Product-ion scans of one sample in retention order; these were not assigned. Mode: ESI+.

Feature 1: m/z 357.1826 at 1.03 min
strong (>30%): 357.1786
medium (5-30%): 149.0760 158.0589 199.1228 208.0813 210.0944 221.0903 224.1173 234.0834 239.9267 254.1229 289.9975 293.9425 339.1655 355.1620
weak (<5%): 112.0755 121.1320 137.9652 146.0571 157.0848 237.1265 341.1519

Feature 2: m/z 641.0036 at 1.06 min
strong (>30%): 602.0338
medium (5-30%): 273.0012 367.0314 377.0918 405.0997 412.9312 423.1395 437.9763 447.0707 473.0699 493.0525 538.0330 539.8875 540.0106 543.0108 570.1035 570.8602 583.0244 603.0380 603.2025 637.9352 641.0045

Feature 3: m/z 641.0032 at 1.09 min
strong (>30%): 308.0007 602.0225
medium (5-30%): 154.0918 226.9875 229.0494 289.9811 361.8844 428.0095 445.1610 445.9494 447.0552 455.9969 477.9779 486.5497 492.8938 494.0305 501.9923 524.0916 528.9587 620.9736 636.0097 637.9220

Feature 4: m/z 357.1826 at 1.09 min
strong (>30%): 357.1826
medium (5-30%): 180.0857 223.2460 227.1233 234.0942 238.1038 241.0359 255.1156 256.1154 263.0273 265.0608 267.0845 268.9972 288.0748 291.0819 293.1343 309.1168 310.3086 355.0807
weak (<5%): 224.9416 287.0150 319.1028

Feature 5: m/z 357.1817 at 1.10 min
strong (>30%): 357.1794
medium (5-30%): 102.0492 112.0723 131.0533 159.0489 168.0812 199.0885 213.0058 214.1066 249.1141 261.9962 280.0811 296.0397 297.1628 355.1717
weak (<5%): 270.8303 355.1263

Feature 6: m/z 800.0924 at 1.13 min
strong (>30%): 644.0139
medium (5-30%): 151.0460 179.0713 179.0858 180.0732 229.0437 339.1080 393.4677 398.0544 399.1372 413.2353 425.4626 441.0782 446.9023 457.4863 475.9329 537.7783 588.9506 631.1219 645.0221 675.9384 679.9551

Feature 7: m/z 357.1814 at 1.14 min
strong (>30%): 357.1823
medium (5-30%): 131.0873 164.1018 172.1041 179.0401 186.0927 187.1075 213.1017 214.0864 242.0964 243.1349 251.1228 257.0602 274.0322 275.0539 291.0928 355.1635
weak (<5%): 297.1610

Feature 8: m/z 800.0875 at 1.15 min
strong (>30%): 644.0104
medium (5-30%): 179.0472 179.0660 179.0926 197.0762 229.0418 236.9462 391.0979 408.0602 467.5002 477.1283 491.0758 509.0306 521.0755 552.1090 602.0013 628.0799 645.0078 694.1053 735.0140 747.9423 763.0410

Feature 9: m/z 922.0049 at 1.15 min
strong (>30%): 922.0034
medium (5-30%): 229.0367 253.0992 297.1273 347.1081 419.1024 420.9712 448.1826 468.9699 507.6077 542.0850 550.8870 632.9492 681.0969 687.3629 710.9968 763.8193 780.7964 830.9946 879.0536 902.0187 907.0083

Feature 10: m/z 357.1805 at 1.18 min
strong (>30%): 357.1836
medium (5-30%): 136.0923 146.0675 153.0479 157.8974 176.0743 180.0381 185.1694 212.8932 213.1004 222.0922 224.0739 224.1045 236.1136 250.1218 267.0569 302.0338 355.1522 355.1841

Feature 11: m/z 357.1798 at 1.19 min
strong (>30%): 355.1595 357.1796
medium (5-30%): 122.0649 133.0630 137.1311 165.0967 177.1641 182.0450 184.0807 185.1073 201.1207 208.0695 210.0914 213.1156 216.0634 236.0780 236.1476 237.1118 249.0271 260.1154 275.2097 297.1534

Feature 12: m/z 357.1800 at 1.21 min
strong (>30%): 357.1787
medium (5-30%): 122.0618 159.1044 179.0701 184.0764 194.1165 195.0751 198.8546 208.0883 214.1057 222.0928 236.1132 252.0987 267.1301 355.1517
weak (<5%): 132.0478 192.0022 255.1082 268.0934 270.1234 280.1354

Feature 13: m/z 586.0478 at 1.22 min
strong (>30%): 558.0245 586.0510
medium (5-30%): 207.9858 222.9825 238.9945 248.8797 272.0790 295.1733 326.9921 332.9496 371.9651 393.9736 393.9968 444.9543 475.9933 476.9793 503.0290 505.0908 506.8782 558.8137 559.0176 566.1716

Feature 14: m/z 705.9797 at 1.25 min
strong (>30%): 602.0200 705.9759
medium (5-30%): 115.0897 257.9983 297.0608 309.0687 331.0104 335.0197 375.0338 391.9760 403.0583 507.9720 518.0249 523.4161 544.0077 582.0043 637.1077 639.9769 644.0138 645.9804 677.9323 685.9878

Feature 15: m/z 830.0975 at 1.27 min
strong (>30%): 209.0791 644.0082
medium (5-30%): 206.0943 207.0997 209.0560 210.0798 239.0137 316.9353 316.9660 318.8984 333.1019 338.1660 354.9464 373.0765 397.0147 398.0361 501.9601 620.9891 645.0316 686.0800 713.5390 783.0640

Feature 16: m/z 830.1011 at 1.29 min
strong (>30%): 209.0802
medium (5-30%): 209.0483 209.1129 210.0874 211.0863 222.9927 227.0801 244.9279 277.0284 277.0731 355.0833 400.1410 421.0924 446.0636 462.0130 496.0135 499.2333 584.8325 622.0300 644.0115 644.1787 645.0108

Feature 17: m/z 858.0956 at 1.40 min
strong (>30%): 237.0766
medium (5-30%): 191.1222 196.8588 236.7565 238.0950 239.0803 241.1403 300.0455 429.1659 463.2101 467.1453 483.0518 539.8957 622.0190 644.0124 655.0078 676.8497 697.6387 713.9409 721.9928 768.1207 837.2197

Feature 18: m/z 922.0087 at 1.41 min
strong (>30%): 922.0011
medium (5-30%): 207.9029 225.0388 233.0622 237.0753 301.1874 301.2192 305.1056 331.9965 387.0629 484.0260 518.0012 622.0297 660.9541 667.0181 715.0580 734.7922 780.9474 803.0052 831.7205 849.0225 900.0154

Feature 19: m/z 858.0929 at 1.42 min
strong (>30%): 237.0735
medium (5-30%): 238.0744 238.8780 269.0707 354.9662 414.1305 460.9773 513.0420 533.0128 546.1357 574.1443 578.0033 603.9666 642.9641 643.8872 644.0308 695.9754 698.0602 705.9788 709.8862 736.8862 827.5008

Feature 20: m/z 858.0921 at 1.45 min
strong (>30%): 237.0746
medium (5-30%): 238.0768 644.0217
weak (<5%): 239.0839 239.1313 255.0849 256.9051 285.0492 301.0356 343.2030 375.0936 415.1880 534.0348 597.9764 605.0219 628.9009 645.0222 646.7894 693.2361

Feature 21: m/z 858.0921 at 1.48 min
strong (>30%): 237.0750
medium (5-30%): 238.0785 644.0208

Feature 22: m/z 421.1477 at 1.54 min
strong (>30%): 237.0781
medium (5-30%): 159.0877 177.0435 195.0627 206.0417 223.1001 231.1082 235.0196 238.0770 251.0561 289.0635 292.0462 325.1631 370.1026 398.3220
weak (<5%): 399.3531

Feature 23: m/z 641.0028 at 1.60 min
strong (>30%): 362.8885 447.0598 451.1336 560.0143 562.0199 602.0186 603.0181 622.0264 640.9965
medium (5-30%): 220.0760 237.0750 248.0670 287.7065 324.8989 393.1137 412.9958 465.4839 489.4821 516.8023 567.0030 582.0098 621.0157

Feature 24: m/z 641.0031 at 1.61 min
strong (>30%): 602.0187 603.0247
medium (5-30%): 261.1010 328.0080 336.0187 346.9664 381.1699 394.2901 401.0132 477.9430 477.9813 484.1330 521.8785 525.9074 544.1510 583.0262 635.9950 637.9732
weak (<5%): 456.8198

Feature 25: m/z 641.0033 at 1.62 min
strong (>30%): 601.9800 602.0170 641.0078
medium (5-30%): 302.0456 334.9997 352.8610 371.0768 396.9015 412.9503 442.8901 478.0123 488.9606 496.9394 511.2024 511.8748 532.0953 539.9293 540.0006 603.8159 622.0333 623.0745 639.0052

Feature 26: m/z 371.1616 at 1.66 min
strong (>30%): 371.1613
medium (5-30%): 111.0808 113.0249 238.0848 246.9716 247.1004 248.1060 259.1330 264.2578 271.1680 275.2117 278.1087 287.9500 294.8994 295.0396 297.0355 309.9507 310.9967 316.1310 318.0900 330.9934 369.3528

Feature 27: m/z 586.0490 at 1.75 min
strong (>30%): 558.0189
medium (5-30%): 114.9263 164.9611 204.0583 226.0033 287.1190 312.9167 329.9659 332.9104 339.1966 353.1431 391.9831 407.0548 409.0312 415.0012 438.8906 455.9921 475.9820 476.0253 494.1108 559.0157 586.0435

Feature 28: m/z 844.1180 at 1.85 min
strong (>30%): 223.0946 644.0102
medium (5-30%): 225.1079 280.9945 301.1343 305.0447 399.9985 440.9312 540.8932 579.8150 597.0555 600.9921 622.0319 622.0567 623.0228 635.1125 643.6916 645.0154 646.0025 722.9564 783.1467 795.2445

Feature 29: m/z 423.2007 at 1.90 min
strong (>30%): 223.0935
medium (5-30%): 146.0415 187.0612 196.0995 224.0865 226.0929 232.1385 257.1042 260.9867 264.1342 266.9999 331.2149 337.1807 337.2120 363.1291 383.1358 385.0221

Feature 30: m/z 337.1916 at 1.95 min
strong (>30%): 337.1867
medium (5-30%): 122.1040 132.0936 146.0689 151.0712 162.1252 164.1075 170.0831 190.1695 197.0842 205.0590 209.0305 209.1328 211.0910 221.0007 221.0747 232.0689 245.0702 274.0807

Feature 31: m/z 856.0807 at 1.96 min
strong (>30%): 644.0132
medium (5-30%): 183.0860 205.0846 223.0976 235.0629 237.0723 239.0931 274.0732 285.1538 326.0669 332.9939 476.1835 479.2631 504.8484 505.9649 533.1041 552.0709 553.9736 628.9981 633.0598 644.1973 645.0152

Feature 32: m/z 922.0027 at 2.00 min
strong (>30%): 922.0130
medium (5-30%): 253.0771 277.1941 292.9562 293.1134 347.1436 429.5036 439.9548 450.9948 479.0296 514.7656 566.1357 616.0613 618.6995 623.6091 669.0464 683.9391 688.0250 690.9431 706.9775 728.1205 729.9196

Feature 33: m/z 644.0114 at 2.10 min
strong (>30%): 602.0253 644.0142
medium (5-30%): 231.9078 248.9121 288.9916 303.0095 327.0656 327.1639 369.0332 410.1092 453.9862 454.9199 460.9901 540.0295 582.0126 599.9770 601.9786 603.0129 603.0764 609.9200 611.1347 637.9826

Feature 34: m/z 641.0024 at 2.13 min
strong (>30%): 602.0220 603.0184 640.9996
medium (5-30%): 231.0684 276.1029 279.1204 289.0104 310.9902 327.1328 453.1273 501.9961 517.9989 518.0306 518.7167 520.0451 538.0026 540.0069 551.1995 573.0495 582.0313 602.1639 639.1891

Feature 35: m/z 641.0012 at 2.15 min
strong (>30%): 602.0220 603.0156
medium (5-30%): 267.1371 290.9831 305.0980 354.9067 384.9691 487.0256 518.0036 533.0553 540.0051 544.9814 547.2379 555.9343 582.0044 597.4961 601.9265 602.1199 603.5519 637.9750 640.9919

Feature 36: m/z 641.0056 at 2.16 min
strong (>30%): 602.0289
medium (5-30%): 228.8687 230.7931 279.0760 337.0068 360.9188 376.9582 393.9584 408.9509 475.1560 506.8868 518.0013 536.9702 582.0176 584.0225 585.1720 597.9808 602.2240 603.0269 617.9880 620.8572 631.0016

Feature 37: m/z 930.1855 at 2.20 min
strong (>30%): 309.1590
medium (5-30%): 117.0775 179.0673 238.1248 244.1087 274.1229 291.0456 304.1158 310.1023 310.1544 310.1862 439.9196 495.1932 521.0082 538.0767 550.6599 550.8660 597.1248 614.9247 622.0358 728.0731 792.8655

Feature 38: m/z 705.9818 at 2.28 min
strong (>30%): 602.0242 644.0110 705.9858
medium (5-30%): 279.0749 294.0433 437.1344 447.1902 538.0281 548.0139 555.9338 556.9080 564.4247 566.1562 582.0206 603.0251 604.6416 622.0238 622.0587 626.9628 644.9348 685.9700 703.9916

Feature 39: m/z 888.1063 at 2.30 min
strong (>30%): 267.0854 268.0867
medium (5-30%): 177.0903 205.0474 267.0486 269.1025 329.6555 333.0381 355.0995 359.8821 370.0669 463.0816 519.9743 539.0115 542.5321 566.6262 603.0305 622.0378 637.0977 645.1197 656.5163 773.4853

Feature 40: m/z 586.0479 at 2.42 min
strong (>30%): 455.9921 558.0142
medium (5-30%): 142.9405 197.0804 269.9944 281.1367 286.1055 313.1295 344.1188 351.9925 366.0549 375.0781 394.9700 403.1148 413.9728 456.9672 468.2010 475.9898 486.9052 494.0027 557.9507 559.0278

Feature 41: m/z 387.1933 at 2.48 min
strong (>30%): 295.1448 325.1497 339.1700 340.1812 356.1714 387.1961
medium (5-30%): 136.0553 138.0920 164.1076 181.0687 190.0910 201.0951 208.0761 228.0882 256.0962 277.1339 297.1577 306.0952 327.1687 328.1698 355.1622 357.1718

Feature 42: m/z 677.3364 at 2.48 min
strong (>30%): 339.1714
medium (5-30%): 153.0193 245.7830 251.1308 259.0972 279.1201 290.0555 292.1337 329.1282 340.1743 341.1232 357.0333 357.1660 373.1360 435.8313 439.1267 481.1813 550.9464 622.0332
weak (<5%): 265.9612 330.1019 485.1958

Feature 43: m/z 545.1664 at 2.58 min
strong (>30%): 267.0863 301.0728
medium (5-30%): 121.0791 199.0114 209.9884 235.0626 267.1265 268.0890 277.0355 280.1313 302.0725 303.0606 312.1198 347.0571 353.0428 357.1372 382.1180 423.2012 431.0785 494.0103 534.0534 534.9669

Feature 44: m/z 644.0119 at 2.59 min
strong (>30%): 602.0216 644.0120
medium (5-30%): 171.0803 206.9437 221.0127 301.0783 315.0712 317.0103 335.1368 357.0821 360.1487 381.9533 387.1816 396.0910 402.1984 414.9608 415.9688 417.1050 427.1713 427.9202 494.5535 603.0083

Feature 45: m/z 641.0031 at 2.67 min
strong (>30%): 602.0269
medium (5-30%): 120.0672 237.1615 319.1951 324.1151 325.1500 329.1860 337.1727 344.0990 352.1353 374.0254 381.1677 393.9676 395.9563 413.0154 467.2000 518.0151 531.2167 540.0091 576.2711 580.1204 605.2493

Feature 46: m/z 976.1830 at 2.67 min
strong (>30%): 355.1668
medium (5-30%): 236.1061 277.1381 278.1419 324.1526 325.1540 356.1434 356.1708 395.0690 405.0574 413.1523 487.0656 601.9807
weak (<5%): 263.1139 295.1166 340.8736 535.9705 579.0956 625.4951 632.5709 803.6417 901.2296

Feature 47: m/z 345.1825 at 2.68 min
strong (>30%): 345.1798
medium (5-30%): 123.0793 151.0340 162.0546 163.0575 164.0280 176.0695 185.0545 265.1314 282.8571 327.1698
weak (<5%): 161.0987 181.0172 191.1089 204.0980 220.1237 242.1196 254.1577 259.0865 266.1258 266.1685 343.1535

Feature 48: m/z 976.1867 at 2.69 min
strong (>30%): 355.1658
medium (5-30%): 230.0471 248.1083 278.1405 279.0356 291.1143 324.1464 325.1494 356.1700 356.1852 358.0524 359.1582 479.4721 497.0157 557.2297 558.1664 593.2255 622.0389 649.3317 661.5947 678.1443 778.0725

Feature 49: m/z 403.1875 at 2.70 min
strong (>30%): 355.1656
medium (5-30%): 97.0625 132.0184 159.1146 197.1383 243.0699 250.1091 253.0864 254.1184 261.1180 265.1297 293.0673 301.2127 305.0828 322.0776 325.1603 339.1378 342.1573 355.1141 356.1745 373.1710 401.1729

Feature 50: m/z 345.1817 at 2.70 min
strong (>30%): 162.0617 345.1793
medium (5-30%): 119.0528 121.1227 135.0855 166.0951 167.0232 172.0414 174.0933 177.0843 209.1051 213.1251 214.0840 219.0496 231.0565 241.0923 242.1175 243.2260 278.1132 282.1418 311.1757 343.1634

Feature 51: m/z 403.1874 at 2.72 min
strong (>30%): 265.1313 325.1547 355.1664
medium (5-30%): 107.0448 162.0592 167.0749 168.1057 171.1203 209.0762 225.0174 229.0429 229.9284 263.1161 265.0756 265.1740 270.0378 281.9959 302.0030 306.8467 339.1383 356.1584 383.1930

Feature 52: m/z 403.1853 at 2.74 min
strong (>30%): 355.1682 356.1644
medium (5-30%): 160.9394 164.0813 165.0962 208.0312 213.1277 235.1231 263.1302 265.1367 266.1461 267.1008 285.1356 294.1294 316.1317 325.1588 326.1581 327.1796 341.1543 372.1678 373.1680 403.1897

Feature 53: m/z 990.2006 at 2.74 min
strong (>30%): 369.1793
medium (5-30%): 338.1615 370.1798
weak (<5%): 292.1600 293.1461 339.1651 340.1589 354.1026 371.1892 569.1100

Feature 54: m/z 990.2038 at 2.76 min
strong (>30%): 369.1828 370.1854
medium (5-30%): 338.1598 339.1689
weak (<5%): 161.0203 211.1254 255.0608 260.9673 291.1467 292.1515 293.1555 371.1927 454.0208 562.0083 571.1657 585.1437 652.9761 673.1595 712.7388 771.9364 779.0880 799.2610

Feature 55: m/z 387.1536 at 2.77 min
strong (>30%): 291.1505 309.1282 339.1337
medium (5-30%): 99.0704 115.0342 203.0752 234.0907 234.1347 236.1055 237.1025 239.1324 265.1390 267.1462 276.1297 279.0844 310.1282 311.1410 321.2066 340.1315 354.1133 385.2237 387.1576

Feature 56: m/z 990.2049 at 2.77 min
strong (>30%): 369.1832
medium (5-30%): 249.1146 338.1626 339.1743 340.1763 370.1878 371.1923 538.1256
weak (<5%): 248.1141 292.1134 292.1652 341.1378 369.2665 442.1726 612.9939 624.0664 686.1838 694.1727 728.2741 742.0109 854.1394 867.1746

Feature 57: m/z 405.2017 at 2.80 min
strong (>30%): 343.1681 344.1694
medium (5-30%): 355.1669 405.2028
weak (<5%): 125.0616 154.0592 154.0871 163.1295 179.0684 272.1275 325.1557 345.1796 347.1229 374.1868 375.1837

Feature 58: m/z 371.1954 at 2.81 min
strong (>30%): 246.0940 277.1337 292.1556 295.1450 311.1930 340.1806 341.1851 369.1909
medium (5-30%): 109.0978 134.0985 147.1169 149.0836 184.0797 208.1044 222.1136 261.1177 264.1055 267.1482 291.1116 305.1258 315.1389 353.1486

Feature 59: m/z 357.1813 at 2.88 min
strong (>30%): 208.0783 263.1207 279.1287 281.1294 326.1650
medium (5-30%): 131.0862 158.0611 181.1072 209.0793 210.1096 222.0884 223.1000 224.0897 236.1108 246.0938 248.1100 249.1162 260.1105 264.1210 298.1667 326.1148 327.1689

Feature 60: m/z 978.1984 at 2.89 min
strong (>30%): 357.1825 358.1899
medium (5-30%): 104.1072 326.1713 327.1645 339.1757 355.1613 356.1674 359.1784 367.1759 409.0698 423.1921 437.1661 496.6572 551.1721 559.7343 560.2080 576.1052 589.1078 592.2242 606.1565 919.2725

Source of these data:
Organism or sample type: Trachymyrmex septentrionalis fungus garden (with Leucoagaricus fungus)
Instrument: maXis
Extract: dichloromethane-methanol 2:1
Health: healthy
Material: fungus garden
Latitude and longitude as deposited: 34.68 N, 78.60 W
Method: UPLC C18 reversed phase, maXis Q-TOF, ESI positive
Setting: North Carolina (colony collection site)
Study: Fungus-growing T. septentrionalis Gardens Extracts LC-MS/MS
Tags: Trachymyrmex septentrionalis
Repository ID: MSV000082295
